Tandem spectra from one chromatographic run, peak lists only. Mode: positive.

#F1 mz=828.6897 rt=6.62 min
132.9884 97
139.0835 119
159.0493 99
174.8726 100
180.8881 83
184.0726 999
192.9977 93
252.2669 105
266.2530 78
280.9728 85
335.0047 92
341.2626 87
364.1219 97
429.2350 110
432.9579 82
474.8405 92
523.9669 85
570.8422 126
579.2366 90
618.6273 97
689.6246 95
729.9034 83

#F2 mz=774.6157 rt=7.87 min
85.1050 78
137.1310 86
168.0459 80
173.0510 82
183.9171 99
184.0732 999
185.0792 126
214.1499 96
319.8312 80
321.3083 75
338.2738 78
414.0728 83
446.1329 71
578.5089 71
604.5971 71
629.5531 74
631.5767 100
635.5541 69
654.0792 90
691.0077 96
691.3317 79
756.5737 121

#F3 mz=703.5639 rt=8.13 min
124.9995 109
133.0873 116
139.1307 99
149.1264 88
162.0749 125
164.0091 99
184.0742 999
234.0258 109
247.2692 114
279.2675 103
282.2745 88
339.2896 360
364.2556 114
365.2693 171
391.0770 112
392.2887 88
398.2723 99
462.5124 94
496.2379 99
563.5098 184
564.5395 134
682.4274 112

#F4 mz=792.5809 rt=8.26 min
86.0981 40
94.1216 37
107.0871 39
125.0025 56
184.0744 999
185.0777 209
186.0787 80
413.1100 38
448.9583 45
503.7363 38
603.5388 86
605.5475 178
606.5549 209
607.5459 52
608.5540 40
653.5474 42
747.4853 46
768.1702 40
778.8293 42
788.6132 64
789.6088 61
790.6483 42

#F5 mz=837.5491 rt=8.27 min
86.0962 109
104.1047 117
146.9820 201
176.2109 109
184.0729 999
185.0791 338
262.0534 105
283.0193 136
366.1701 130
573.8823 180
577.5137 185
578.5144 227
599.4976 120
609.4419 101
645.8530 105
656.5922 107
723.5066 151
776.5140 103
778.6130 120
780.5455 172
781.5763 103
782.5650 218

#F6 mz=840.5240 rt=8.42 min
144.0887 224
179.1734 174
184.0750 999
184.1136 174
264.2656 210
265.2524 205
277.9062 194
577.5216 481
578.5193 221
579.5326 252
600.5124 202
649.5106 163
660.9851 166
721.4706 163
724.4980 296
781.5974 216
782.5728 385
783.5604 271
784.5835 183
785.4672 169
794.5880 166
840.5153 274

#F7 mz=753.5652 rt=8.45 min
86.0962 115
141.1663 128
146.9798 178
147.1158 115
177.1754 109
183.0874 111
184.0739 999
216.1059 109
230.1101 136
230.1373 125
266.2567 109
294.3097 132
299.2582 117
337.2686 115
361.2706 163
363.3637 148
365.3032 109
388.2789 125
392.2816 146
551.4886 161
573.4807 175
577.5262 150

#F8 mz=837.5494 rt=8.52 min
86.0334 91
86.0986 124
104.1047 98
124.9944 92
146.9799 149
184.0731 999
185.0758 166
186.0748 134
283.0127 95
482.2249 92
494.5604 101
577.5107 373
578.5242 284
599.4973 129
603.5325 94
723.4830 120
750.4932 97
774.5628 103
775.5239 94
782.5661 388
782.7446 92
783.5697 114

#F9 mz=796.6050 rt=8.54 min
79.0528 94
107.0851 110
146.9865 140
184.0729 999
203.1785 105
297.0205 94
339.0088 92
406.0338 89
445.2870 92
552.9896 100
603.5381 175
606.5649 108
613.5024 89
623.4986 102
646.1868 94
651.5238 94
653.5581 141
655.5662 259
735.5314 91
739.5609 91
782.5793 118
796.6103 162

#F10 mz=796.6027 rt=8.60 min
73.9178 97
85.1030 91
86.0945 96
91.9797 87
146.9812 143
183.8090 88
183.9950 94
184.0727 999
185.0746 156
195.0137 106
424.7502 99
490.3655 94
503.1296 115
551.5038 99
607.5377 91
654.5612 113
655.5571 116
735.5317 109
736.5524 90
737.5272 97
783.5675 85
794.6101 94

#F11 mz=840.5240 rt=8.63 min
98.9812 82
151.1530 129
184.0731 999
185.0762 75
239.2347 80
270.0461 92
349.2976 92
467.2617 75
577.2547 78
577.5168 283
578.5258 87
579.5243 76
656.5836 82
664.3787 80
723.4930 144
724.4999 113
756.5500 105
776.6294 86
782.5609 532
783.5823 126
784.5744 107
840.5258 101

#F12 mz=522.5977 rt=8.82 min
85.0995 40
107.0852 37
140.0586 36
184.0735 32
268.2589 37
270.3139 52
283.2776 38
338.2482 44
381.3268 36
397.2657 46
442.2073 42
444.9580 60
447.2589 38
451.1729 63
454.7013 48
462.0641 34
492.5874 48
501.4192 46
510.9817 33
518.6900 46
520.5706 49
522.5965 999

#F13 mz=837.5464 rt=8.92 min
87.1027 44
131.1067 49
184.0733 999
185.0762 88
186.0791 133
205.0988 44
577.5193 207
578.5164 66
579.6503 49
605.5505 46
673.5978 47
696.6210 47
723.4955 142
763.5010 44
774.5225 52
776.5688 46
777.5356 49
778.5949 44
782.5663 59
783.5688 82
833.6912 62
835.6649 58

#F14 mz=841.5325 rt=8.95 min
47.9311 166
86.0934 162
146.9813 213
184.0726 999
186.0800 182
219.2090 145
277.1978 160
403.1392 188
577.5225 274
578.5184 206
579.5454 291
599.5027 223
656.5689 160
657.5986 169
721.4822 153
724.4947 162
782.5627 683
782.6165 195
783.5724 451
837.6046 195
838.6279 210
841.5211 171

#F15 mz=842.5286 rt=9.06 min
184.0728 999
185.0774 106
267.1656 86
523.8583 73
578.5162 107
598.7951 81
599.5023 79
637.5540 74
657.5775 99
662.5956 75
723.4899 119
777.0712 81
780.5798 90
781.6106 82
782.5604 216
782.6420 77
783.5722 233
783.7016 79
784.5699 106
785.5991 102
786.6002 78
840.6445 75

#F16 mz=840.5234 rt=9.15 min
124.9972 172
136.0643 137
146.9841 117
147.0072 107
184.0721 999
237.0182 121
244.9145 117
264.2654 126
283.9364 117
495.5865 105
577.5093 281
599.5045 101
601.5172 101
715.0982 123
721.4754 114
723.4919 114
781.6660 114
782.5708 430
783.5605 142
784.5614 171
837.6157 110
838.6306 108

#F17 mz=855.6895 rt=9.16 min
86.0980 181
145.8910 122
184.0733 999
185.0790 151
283.0115 282
305.9828 236
307.1673 153
339.2865 192
362.1487 129
476.9486 122
494.5648 122
505.3299 125
577.5146 382
599.5079 122
670.6193 190
671.6048 208
673.5206 144
778.5952 135
782.5668 181
794.5977 376
796.6036 197
853.6771 168

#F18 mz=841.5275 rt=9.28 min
112.1232 90
123.1154 103
160.0114 87
184.0727 999
185.0753 92
264.2755 112
271.8849 93
488.2333 98
494.1766 92
578.5226 126
578.6211 96
593.3940 90
656.5773 104
723.4823 283
724.5170 169
726.3436 92
778.6064 93
781.5758 115
782.5666 384
783.5671 159
784.5676 99
786.5991 90

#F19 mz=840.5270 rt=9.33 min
97.0996 165
99.0782 225
171.1604 165
184.0727 999
185.0757 379
262.0380 162
268.0021 178
419.2507 180
492.1953 178
504.3578 162
577.5274 222
599.5010 186
601.5157 167
659.5974 173
723.4950 261
731.2122 170
756.5603 199
782.5707 486
783.5726 241
836.5197 191
837.6110 222
838.6312 175

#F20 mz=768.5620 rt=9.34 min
91.0581 42
146.9829 130
164.0089 141
184.0730 999
185.0780 127
195.0019 46
341.3016 63
342.3078 43
389.3025 39
563.5328 52
564.5339 54
577.5230 50
578.5223 55
599.4924 47
625.5193 64
627.5305 325
628.5366 157
629.5486 80
707.4935 55
708.4889 46
723.4944 56
768.5560 114

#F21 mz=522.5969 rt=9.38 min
124.0945 17
184.0761 14
185.1267 17
195.1112 17
252.9343 14
268.2965 22
270.2903 18
270.3155 29
287.1045 21
341.8588 14
368.7655 25
378.2005 20
381.3383 15
391.3485 16
395.3383 14
435.9383 14
460.3051 15
461.3122 15
515.4308 15
520.2665 14
520.5721 28
522.5967 999

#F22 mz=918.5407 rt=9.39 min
134.0570 352
146.9834 378
179.1789 416
185.0699 327
237.1074 410
237.2421 340
324.1937 378
327.0928 999
535.3783 301
577.5412 301
599.5260 429
603.5434 307
609.2119 378
657.3622 320
681.4882 359
723.4951 519
745.6176 307
769.5876 704
782.5605 775
809.5787 352
869.7168 352
915.7378 512

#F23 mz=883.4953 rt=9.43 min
81.0717 163
92.0580 137
95.0904 149
184.0734 142
202.0327 133
208.0013 177
283.0190 196
305.9794 999
306.9767 226
341.3041 137
390.7903 149
406.6552 142
601.5282 133
603.5305 305
605.5438 272
606.5533 238
627.5219 179
740.5457 182
782.5523 205
833.5775 140
881.6332 142
883.4872 319

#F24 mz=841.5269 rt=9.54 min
66.9725 80
137.9258 92
146.9787 80
184.0745 999
184.0987 85
185.0846 91
208.0012 85
242.9062 81
266.0980 81
283.9436 117
578.5231 198
580.5390 90
584.2532 81
723.4985 121
724.4979 178
780.5689 114
781.6030 99
782.5639 332
783.5720 103
784.5746 114
837.6340 109
839.6484 109

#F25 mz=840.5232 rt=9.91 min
86.0950 509
102.0906 146
146.9798 313
166.0882 154
184.0735 999
186.0803 151
207.9968 149
265.2537 146
325.1541 177
508.1461 156
577.5203 287
578.5359 188
579.5453 164
599.3321 146
600.5197 164
603.5439 154
723.4946 284
725.4879 172
782.5639 728
783.5781 159
837.6794 172
838.6235 245

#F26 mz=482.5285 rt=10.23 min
90.9740 166
101.0686 221
117.0878 172
123.1131 151
147.0171 224
162.0471 160
174.0984 192
226.2552 361
240.2703 172
242.8504 172
254.2767 425
255.1266 245
255.2862 227
256.0259 151
259.2870 178
276.1329 201
297.3426 215
328.1714 181
338.3905 149
466.5140 163
480.5127 207
482.5306 999

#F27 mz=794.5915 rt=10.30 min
83.0869 172
95.0835 126
111.1214 129
124.9996 145
137.1309 126
164.0065 135
184.0718 999
227.1976 133
260.1636 137
284.1647 131
294.2043 135
605.5447 238
605.6302 137
606.5483 267
611.4904 166
654.5474 201
655.5568 214
735.5264 162
737.5136 143
766.5847 126
791.5490 185
794.5845 131

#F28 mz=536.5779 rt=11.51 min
88.0783 31
90.9818 26
102.0927 30
162.0475 26
162.9966 25
172.9938 29
252.8748 27
254.2866 42
267.0399 26
268.3022 26
281.2914 41
282.2777 143
284.2937 135
285.2969 59
286.3074 29
295.1639 32
311.1601 29
362.0594 27
476.8160 28
492.5430 26
493.5462 27
536.5778 999

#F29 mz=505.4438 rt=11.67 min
101.0680 674
127.0362 786
135.0061 606
162.0537 606
162.9959 539
176.0656 999
226.2444 573
226.9626 550
236.9855 831
255.1378 517
256.2572 707
256.2981 640
270.3147 561
277.0769 539
319.1114 573
325.9478 573
360.4166 618
371.1543 662
403.1925 528
456.0599 550
464.2043 517
502.4718 517

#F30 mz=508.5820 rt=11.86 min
101.0727 41
104.9646 50
120.9874 49
132.0826 45
162.0497 45
184.8974 44
199.0684 45
226.2608 41
232.0020 41
248.1670 59
251.7186 46
252.9691 46
254.2876 41
255.2951 52
256.2650 89
268.2972 43
282.3125 62
338.9615 43
344.9606 41
469.3785 45
492.4594 54
508.5818 999

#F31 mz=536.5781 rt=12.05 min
104.0103 92
130.0989 88
134.0142 87
147.0152 136
202.1331 112
226.9597 84
228.2373 85
241.0434 92
254.2847 163
256.2857 87
266.2557 115
268.3044 138
281.2956 129
282.2816 235
283.2889 81
284.3103 126
285.2991 135
299.3109 131
309.2885 108
499.2843 91
520.5833 88
536.5800 999

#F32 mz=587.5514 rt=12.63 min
90.9764 140
97.0647 189
132.9873 157
139.0847 140
146.1203 128
158.9605 160
176.0670 420
184.8952 178
226.9574 210
228.0657 131
258.9302 166
280.9952 172
284.8202 169
288.9346 143
307.1173 140
310.9964 151
329.2510 210
332.1140 160
338.9669 137
359.0146 157
368.9711 210
587.5515 999

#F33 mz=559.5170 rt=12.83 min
158.9697 241
167.0424 132
176.0592 167
191.0161 203
200.9577 150
216.9224 241
218.9225 153
233.0236 167
254.0504 162
256.9622 141
288.9491 176
290.0290 185
294.0886 150
299.0077 144
312.8521 165
340.1264 150
344.3039 153
365.0873 162
421.0187 179
510.2900 147
556.5792 250
559.5154 999

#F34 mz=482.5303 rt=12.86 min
85.0995 84
135.0032 71
147.0148 72
181.0813 72
211.0313 77
212.2390 95
223.1084 72
226.2567 145
230.2496 66
240.2678 70
254.2856 257
255.2857 92
256.2704 83
286.3129 121
315.1912 71
350.2942 83
352.4032 70
356.1935 68
386.9686 72
464.5140 290
480.5178 99
482.5275 999

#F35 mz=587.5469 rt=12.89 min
83.0798 116
90.9760 151
135.0047 125
158.0163 132
190.0302 156
190.9198 144
213.9203 116
226.9521 248
232.8963 128
232.9175 217
252.0722 128
254.0486 118
310.9354 135
316.9158 142
319.2451 113
347.0020 118
373.9604 111
441.0338 118
584.6035 182
585.5709 128
585.6088 220
587.5468 999

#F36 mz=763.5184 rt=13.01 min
101.0702 510
120.9680 74
132.0966 82
132.9868 87
134.0181 86
162.9928 86
164.0084 222
184.0732 999
184.1790 82
216.1301 94
218.9173 75
218.9447 83
226.9489 151
322.8822 87
370.8152 77
401.9913 77
403.0602 85
501.9949 75
603.5339 166
645.5521 79
760.6212 77
761.6488 108

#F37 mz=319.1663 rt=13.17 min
81.0698 161
94.0715 153
113.0217 147
125.0840 166
160.0717 153
184.0841 150
199.0812 153
213.1143 721
215.1924 169
225.1139 150
236.1095 161
237.1093 394
238.1030 316
239.1195 139
260.1006 147
261.1134 158
263.1230 178
278.1359 186
289.1457 200
302.1367 147
303.1295 275
319.1675 999

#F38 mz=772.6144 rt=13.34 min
86.0981 116
91.0441 164
93.9751 116
125.0040 120
125.1063 185
152.1272 144
164.0091 126
184.0729 999
185.0766 251
194.9955 183
252.2675 116
265.2523 144
277.8998 137
338.2882 124
364.8591 135
381.0161 129
591.7344 122
627.5374 144
629.5479 229
631.5681 284
632.6404 179
772.6207 116

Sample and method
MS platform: maXis
Run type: blank
Dataset: 3D WinCF Tubes
Repository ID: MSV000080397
